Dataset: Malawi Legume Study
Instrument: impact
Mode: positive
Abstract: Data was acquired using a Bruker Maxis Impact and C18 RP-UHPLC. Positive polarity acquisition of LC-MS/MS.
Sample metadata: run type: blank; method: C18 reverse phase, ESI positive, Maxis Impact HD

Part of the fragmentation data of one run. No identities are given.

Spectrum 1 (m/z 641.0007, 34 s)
x = [602.023,641.000,337.107,416.972,414.952,527.403,328.183,285.740,322.204,553.007,305.024,271.919,637.975,249.906,250.881,336.951,494.271,603.026,525.722,234.002,296.932,323.190,332.932,449.863,496.926,569.441,619.978,511.747,521.816,306.941,455.971,538.038,562.016,581.740,310.880,250.952]
y = [100,54,23,22,18,18,17,16,16,16,15,15,15,14,14,14,14,14,13,13,13,13,13,13,13,13,13,12,12,12,12,11,11,11,10,10]

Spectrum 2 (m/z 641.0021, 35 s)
x = [641.008,602.016,603.025,520.008,393.964,539.581,455.989,637.973,191.959,226.003,449.534,265.744,374.187,359.014,537.998,351.992,539.482,624.170,250.844,287.957,479.486,591.120,163.006,396.975,623.036,307.965,504.850,291.037,543.011,212.918,216.951,243.937,330.975,337.105,522.000,583.019]
y = [100,36,28,15,14,14,14,14,13,13,13,12,12,12,11,10,10,10,10,10,10,10,9,9,9,9,9,8,8,8,8,8,8,8,8,8]

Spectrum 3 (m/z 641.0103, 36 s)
x = [641.004,602.020,464.340,386.829,426.764,311.151,326.246,537.293,608.287,524.555,232.925,375.951,379.961,439.990,500.100,150.998,272.924,331.957,554.919,312.983,416.694,471.370,399.167,434.869,547.274,551.123,611.291,614.911,391.965,260.865,271.952,346.011,572.478,617.981,212.911,226.914]
y = [100,74,22,20,16,15,15,15,14,14,13,13,13,13,12,12,12,12,12,11,11,11,11,10,10,10,10,10,10,9,9,9,9,9,9,9]

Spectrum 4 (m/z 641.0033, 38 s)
x = [641.005,602.016,332.938,247.935,248.980,196.971,562.016,591.404,562.690,539.998,434.068,501.996,561.191,281.963,387.001,561.974,637.971,401.216,411.827,459.548,274.932,391.809,617.999,325.892,439.825,486.545,497.291,615.094,191.958,391.969,398.043,537.997]
y = [100,29,14,14,11,10,10,10,9,9,9,9,9,8,8,8,8,7,7,7,7,7,7,7,7,7,7,7,6,6,6,6]

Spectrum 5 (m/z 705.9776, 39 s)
x = [644.011,705.976,645.015,602.014,207.952,622.030,142.943,394.946,425.927,603.421,603.021,591.133,366.056,622.118,275.842,334.917,336.914,395.411,429.292,514.095,685.971,246.992,539.992,407.057,542.020,576.768,677.961,274.934,286.916,388.975,623.969,676.658,683.896,409.006,540.991,644.939]
y = [100,21,19,18,13,12,9,8,8,7,7,6,6,6,6,6,6,6,5,5,5,5,5,5,5,5,5,5,5,5,5,5,5,4,4,4]

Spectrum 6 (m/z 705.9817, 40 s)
x = [644.014,705.980,645.002,602.029,622.034,640.998,685.978,677.974,356.975,656.380,582.013,232.950,314.905,644.092,191.022,533.822,554.224,642.055,637.994,602.722,643.832,247.937,477.996,246.924,265.953,549.110,575.262,678.969,686.303,248.963,289.991,345.921,617.982]
y = [100,25,13,8,5,5,5,5,4,4,4,4,4,4,4,4,4,4,4,4,4,3,3,3,3,3,3,3,3,3,3,3,3]

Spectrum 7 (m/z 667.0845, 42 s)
x = [622.029,623.026,540.008,337.099,311.945,413.975,247.936,541.026,475.996,621.931,254.926,247.095,345.206,477.985,621.295]
y = [100,22,10,6,6,5,5,5,4,4,4,3,3,3,3]

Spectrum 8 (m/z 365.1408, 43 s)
x = [365.136,345.118,337.194,339.218,257.163,266.115,115.076,306.939,321.206,337.166,321.128,189.013]
y = [100,11,10,9,8,7,7,6,6,6,5,5]

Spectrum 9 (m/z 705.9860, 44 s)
x = [644.012,645.016,602.016,643.950,644.970,685.962,554.359,589.092,593.173,601.796,344.897,613.477,622.057,228.977,337.105,623.141,631.946,186.957,196.016,263.976,271.938,267.059,522.008,629.558,248.907,477.116,630.514,80.937,542.149,667.492,684.411,220.048,436.777,145.998,379.198,601.189]
y = [100,19,14,12,10,10,9,8,8,8,7,7,7,7,7,7,7,6,6,6,6,6,6,6,6,6,6,5,5,5,5,5,5,5,5,5]

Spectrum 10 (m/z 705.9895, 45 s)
x = [644.013,602.012,645.013,533.537,542.024,88.957,133.066,475.829,164.972,641.011,644.288,252.938,526.741,622.025,368.910,472.915,677.387,484.473,621.889,306.939,393.975,629.055,84.084,290.921,524.006,210.964,522.575,88.109,356.203,364.912,460.004,643.719,423.232,557.999,184.074,306.915]
y = [100,30,16,10,8,8,7,7,7,7,7,7,6,6,6,6,6,6,6,6,6,6,5,5,5,5,5,5,5,5,5,5,5,5,5,5]

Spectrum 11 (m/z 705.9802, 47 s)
x = [644.006,602.025,622.034,685.987,646.020,665.973,570.022,573.945,111.044,245.938,295.934,455.981,493.953,225.936,382.170,414.902,465.661,508.960,559.784,624.085,171.071,302.963,349.959,558.160,581.879,621.591,645.010,234.085,312.835,354.822,394.950,583.036,643.886,685.929,311.955,435.977]
y = [100,40,18,13,10,10,8,8,7,7,7,7,7,6,6,6,6,6,6,6,6,6,6,6,6,6,6,6,6,6,6,6,6,6,5,5]

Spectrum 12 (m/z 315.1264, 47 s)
x = [149.060,150.063,105.033,305.084,241.049,303.279,249.045,189.008,215.136,308.085,106.037,149.033,152.070,274.141,151.069,313.370,268.100]
y = [100,18,16,6,5,4,4,4,4,4,4,4,4,4,3,3,3]

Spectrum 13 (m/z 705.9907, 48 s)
x = [644.011,645.018,602.026,622.036,685.966,643.928,535.957,685.857,653.132,288.993,703.971,631.429,340.208,436.059,448.482,202.948,647.002,543.014,372.035,444.525,476.001,500.928,666.961,331.951,561.999,84.902,586.893,284.827,342.014,418.940,510.276,582.019,644.105]
y = [100,14,13,8,7,6,6,6,5,5,5,5,4,4,4,4,4,4,3,3,3,3,3,3,3,3,3,3,3,3,3,3,3]

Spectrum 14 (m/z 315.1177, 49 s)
x = [149.059,105.035,150.067,292.960,200.089,291.982,75.043,291.897,205.039]
y = [100,14,11,4,4,4,4,3,3]

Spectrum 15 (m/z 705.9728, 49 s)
x = [644.012,602.034,645.013,622.029,336.252,637.976,677.979,421.000,329.083,644.972,228.976,333.903,597.910,601.802,290.928,344.890,405.023,123.998,321.918,266.879,404.903,419.299,457.974,470.858,695.147,377.958,455.998,505.099,555.607,641.506,274.937,665.244,254.923,343.207,398.033,411.391]
y = [100,19,15,14,9,8,8,7,7,6,6,6,6,6,6,6,6,6,6,6,6,6,6,5,5,5,5,5,5,5,5,5,4,4,4,4]

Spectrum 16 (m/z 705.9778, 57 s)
x = [644.011,705.979,645.006,622.029,602.040,373.960,311.956,623.905,670.852,598.949,685.961,393.969,173.011,329.975,441.918,643.929,321.208,288.931,458.986,460.666,623.069,544.019,648.328,415.963,658.982,686.975,238.995,353.955,582.018,628.966]
y = [100,28,17,14,10,6,6,5,5,5,5,4,4,4,4,4,4,4,4,4,4,3,3,3,3,3,3,3,3,3]

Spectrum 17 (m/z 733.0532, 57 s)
x = [377.014,622.028,337.208,562.857,167.023,492.982,644.016,397.006,378.027,602.009,376.292,115.041,212.959,439.975,641.033,415.987,375.000,223.053,370.439,421.041,433.929,212.920,417.967,457.970,668.409,720.012,542.998,433.167,713.968,543.105,705.979,403.946,438.830,592.964,641.521,392.031]
y = [100,83,56,47,42,39,36,35,34,34,32,31,31,31,31,30,29,28,28,28,28,27,27,27,27,27,26,25,25,24,23,21,21,21,20,19]

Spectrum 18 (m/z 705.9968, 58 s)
x = [644.012,602.025,582.016,645.037,644.963,520.862,622.011,646.015,601.978,83.056,194.065,290.926,358.121,599.990,315.963,370.026,309.960,455.981,457.696,84.909,353.166,643.893,481.143,308.897,343.906,311.927,537.982,556.920,614.961,662.473,272.935,287.035,622.974,685.949,225.988,505.211]
y = [100,22,9,9,9,7,7,6,6,6,5,5,5,5,5,5,4,4,4,4,4,4,4,4,4,4,4,4,4,4,3,3,3,3,3,3]

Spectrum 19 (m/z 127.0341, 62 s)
x = [84.961,111.996,114.044,82.063,109.063,109.027,116.007,85.966]
y = [100,18,17,11,10,9,8,8]

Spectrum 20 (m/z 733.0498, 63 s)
x = [622.037,644.014,602.020,149.012,377.018,382.015,667.185,415.975,540.022,130.998,167.019,653.571,378.404,587.683,375.769,611.135,453.084,201.957,376.148,530.558,462.964,649.977,708.008,115.038,363.800,413.976,549.022,622.718,622.964,705.993,713.950,223.048,629.057,278.991,455.991,520.214]
y = [100,49,41,29,29,23,21,20,20,19,19,18,18,14,14,14,13,13,13,13,12,12,11,11,10,10,10,10,10,10,10,9,9,9,9,9]

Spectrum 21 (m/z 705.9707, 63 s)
x = [644.008,705.981,602.037,622.032,215.028,585.835,645.007,477.947,603.023,336.935,631.209,241.951,253.000,539.875,632.930,644.890,188.011,302.862,477.985,519.017,581.984,84.958,125.990,689.983,685.962,542.013,450.832,558.023,606.693,192.929,540.853,409.069,584.001,331.966,435.982,599.957]
y = [100,64,17,14,11,10,10,9,9,8,8,8,8,8,8,8,7,7,7,7,7,7,7,6,6,6,6,6,6,5,5,5,5,5,5,5]

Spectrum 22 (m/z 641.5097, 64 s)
x = [602.022,641.504,617.977,191.977,517.997,432.832,538.019,268.967,412.859,476.953,208.964,433.925,434.840,519.212,317.953,184.955,290.923,526.814,283.033,499.342,595.059,182.971,371.968,375.958,445.116,533.115,597.432,599.374,534.914,495.060,567.253,247.933,461.875,613.825,332.909]
y = [100,62,25,21,21,18,18,17,16,16,15,15,15,15,14,13,13,13,13,13,13,12,12,12,12,12,12,12,12,11,11,11,11,11,10]

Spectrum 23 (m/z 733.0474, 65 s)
x = [622.026,377.011,423.032,397.012,644.017,370.814,282.973,177.017,629.770,570.045,377.776,661.511,626.587,309.728,430.852,705.995,233.036,337.076,599.435,375.084,386.024,677.980,439.205,532.448,641.010,149.007,167.020,362.930,245.933,273.052,367.010,645.146,331.950,293.943,340.182,540.003]
y = [100,54,42,31,30,30,27,23,23,23,21,21,20,20,19,19,18,18,18,18,18,18,17,17,17,16,16,16,15,15,15,15,15,14,14,14]

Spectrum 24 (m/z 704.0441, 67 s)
x = [644.007,645.009,622.037,602.032,685.979,603.018,540.011,309.945,477.996,501.587,678.711,244.940,341.235,276.950,373.972,295.985,203.066,445.857,607.297,658.001,665.980,224.957,360.994,597.962,635.810,674.133,435.880,542.011,573.956,297.995,357.157,371.017,436.965,558.006,578.091,308.926]
y = [100,12,11,9,9,8,6,6,6,5,5,5,5,4,4,4,4,4,4,4,4,4,4,4,4,4,4,4,4,4,4,4,4,4,4,3]

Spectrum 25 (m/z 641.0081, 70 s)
x = [641.001,602.015,541.965,582.021,435.970,437.946,245.929,249.897,375.956,577.958,490.772,391.997,622.027,594.208,185.033,186.970,227.963,237.082,309.954,394.974,484.136,551.856,244.925,249.918,288.944,381.872,559.990,307.997,449.718,509.465,637.975,210.913,313.934,477.984,169.055,321.228]
y = [100,46,17,17,17,13,13,13,13,13,12,12,12,11,11,11,11,11,11,11,11,11,11,11,11,11,11,10,10,10,10,9,9,9,9,9]

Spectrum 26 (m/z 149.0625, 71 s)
x = [149.060,132.006,122.019,108.132,87.045,107.087,121.022,105.029]
y = [100,14,12,9,8,7,6,5]

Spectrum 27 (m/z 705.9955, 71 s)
x = [644.012,645.016,602.019,518.005,622.027,665.963,207.038,331.951,127.987,312.011,394.446,231.913,425.110,540.925,350.983,364.902,379.230,607.965,502.147,669.972,703.953,242.930,542.018,170.967,278.968,390.709,415.023,461.181,88.112,415.973,651.459,203.961,435.992,455.980,84.082,365.001]
y = [100,17,10,9,9,8,6,6,6,6,6,5,5,5,5,5,5,5,5,5,5,5,5,4,4,4,4,4,4,4,4,4,4,4,4,4]

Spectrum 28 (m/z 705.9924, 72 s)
x = [644.009,705.982,645.007,622.023,602.020,496.443,649.983,350.046,428.084,332.937,691.045,517.948,541.086,601.629,289.939,641.000,84.959,397.726,582.012,467.070,518.010,583.033,648.134,445.020,657.984,562.011,581.961,679.837,601.956,513.957,514.810,575.974,699.921]
y = [100,57,14,11,9,7,6,5,5,5,5,5,5,4,4,4,4,4,4,4,4,4,4,3,3,3,3,3,3,3,3,3,3]

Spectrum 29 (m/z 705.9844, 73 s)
x = [644.006,705.982,602.018,685.985,643.914,661.411,541.460,453.527,645.021,646.023,610.521,205.989,86.097,622.043,341.250,435.966,84.912,644.945,248.993,282.862,440.951,533.932,553.958,312.918,330.881,426.901,471.911,669.986,402.726,454.158,372.949,374.014,603.120,646.077,376.402,560.903]
y = [100,26,24,10,8,8,8,7,7,7,6,6,6,6,5,5,5,5,4,4,4,4,4,4,4,4,4,4,4,4,4,4,4,4,4,4]

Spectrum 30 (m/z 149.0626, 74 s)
x = [149.060,105.035,84.959,116.968,131.963]
y = [100,24,5,4,4]

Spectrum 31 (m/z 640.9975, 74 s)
x = [641.003,602.018,477.995,603.034,582.021,374.862,297.996,634.216,313.003,204.976,417.985,500.140,588.715,597.966,308.029,637.918,282.085,305.988,439.033,455.482,531.323,623.025,286.926,356.390,547.019,579.948,266.947,168.974,393.964,433.108,584.874,601.948]
y = [100,31,17,14,12,9,9,8,8,8,8,8,8,8,8,8,7,7,7,7,7,7,7,7,7,7,7,6,6,6,6,6]

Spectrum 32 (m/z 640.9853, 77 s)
x = [602.027,582.008,562.020,254.928,274.933,353.962,338.208,617.963,456.009,288.939,80.946,602.257,322.017,587.973,541.999,423.058,311.187,605.030,312.877,415.969,239.946,251.925,355.217,375.980,399.318,495.077,619.365,310.047,540.011,211.968,522.010,633.773,290.926,355.189,540.164,208.917]
y = [100,24,21,20,20,20,18,18,17,16,15,15,14,14,14,13,12,12,11,11,11,11,11,11,11,11,11,10,10,10,10,10,10,10,10,9]

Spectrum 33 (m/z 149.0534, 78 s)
x = [126.037,105.034,88.954,106.041,132.002,83.086,84.957,125.006,130.081,144.983]
y = [100,85,81,62,62,60,54,54,37,35]

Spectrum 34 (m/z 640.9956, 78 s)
x = [602.020,641.002,581.997,622.040,509.410,272.917,520.075,603.032,371.651,321.736,311.938,325.198,284.894,373.975,337.117,577.938,508.818,228.909,268.921,348.772,448.979,492.958,204.975,498.019,518.022,620.003,309.945,532.969,542.336,597.957,639.015]
y = [100,77,27,17,15,15,15,14,14,13,12,12,12,12,11,11,11,11,11,11,11,11,10,10,10,10,10,10,10,10,10]

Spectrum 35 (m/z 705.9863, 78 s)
x = [644.012,645.020,602.022,476.004,685.990,622.023,643.932,542.005,641.513,521.107,539.933,582.018,197.011,646.047,518.006,392.290,623.069,641.048,532.955,573.424,333.956,351.018,427.933,440.985,252.930,477.992,518.840,619.982,628.218,394.759,427.071,669.515,254.926,697.985,351.969,375.963]
y = [100,25,12,10,10,9,9,9,8,8,8,7,7,7,7,7,6,6,5,5,5,5,5,5,5,5,5,5,5,5,5,5,4,4,4,4]

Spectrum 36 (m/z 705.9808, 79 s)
x = [644.014,705.975,645.009,622.024,602.022,582.016,646.010,360.872,338.039,283.128,382.439,384.892,603.005,104.109,608.113,516.463,102.971,467.823,677.973,398.224,509.804,84.959,233.968,686.009,694.840,694.986,184.951,592.230,289.033,363.222,663.909,265.947,703.443,247.942,365.153,416.963]
y = [100,33,18,15,12,11,9,7,6,6,6,6,6,5,5,5,5,5,5,4,4,4,4,4,4,4,4,4,4,4,4,4,4,3,3,3]

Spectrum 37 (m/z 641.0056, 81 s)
x = [641.008,602.022,582.016,603.024,617.957,522.002,577.050,225.993,532.120,542.567,593.530,329.963,411.115,443.908,376.935,619.972,122.005,169.957,456.005,497.821,534.632,538.004,254.931,498.913,246.918,310.007,330.953,344.998,363.891,438.831,567.194,191.962,242.956,313.917,615.966,459.020]
y = [100,83,40,35,32,26,25,23,22,20,20,18,18,18,18,18,17,17,17,17,17,17,16,16,16,16,16,16,16,16,16,15,15,15,15,14]

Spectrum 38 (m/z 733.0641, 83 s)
x = [622.026,149.012,377.019,397.028,305.004,640.986,115.039,539.983,408.318,644.007,388.022,582.115,372.124,619.509,337.199,713.958,691.507,134.997,390.474,469.026,161.002,168.001,339.220,352.923,442.931,466.821,513.818,570.406,605.008,169.029,223.047,287.947,409.838,594.916,112.048,298.143]
y = [100,70,54,47,38,35,33,33,31,30,30,26,25,23,22,22,22,21,21,20,19,19,19,19,19,19,19,19,19,18,18,18,18,18,18,18]

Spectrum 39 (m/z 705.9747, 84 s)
x = [644.011,705.981,602.019,645.019,622.028,582.020,643.788,352.964,643.885,161.053,526.032,373.980,609.336,229.932,311.968,442.916,637.957,644.883,449.252,321.182,614.890,634.402,88.115,331.931,349.000,664.114,160.991,230.900,309.949,420.892,504.597,611.938,641.012]
y = [100,42,21,11,8,8,6,6,5,5,5,5,4,4,4,4,4,4,4,4,4,4,4,4,4,4,3,3,3,3,3,3,3]

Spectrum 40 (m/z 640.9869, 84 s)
x = [602.024,582.024,246.917,381.450,376.955,602.227,203.028,357.106,599.952,265.930,604.037,207.972,227.966,322.933,586.622,591.968,298.052,311.935,351.954,156.973,331.952,538.365,165.028,251.990,288.990,400.077,438.059,530.075,602.956,609.681,285.039,519.010,541.991,552.435]
y = [100,58,40,36,35,35,33,30,30,29,29,28,28,28,28,28,27,27,27,25,25,25,24,24,24,24,24,24,24,24,23,23,23,23]
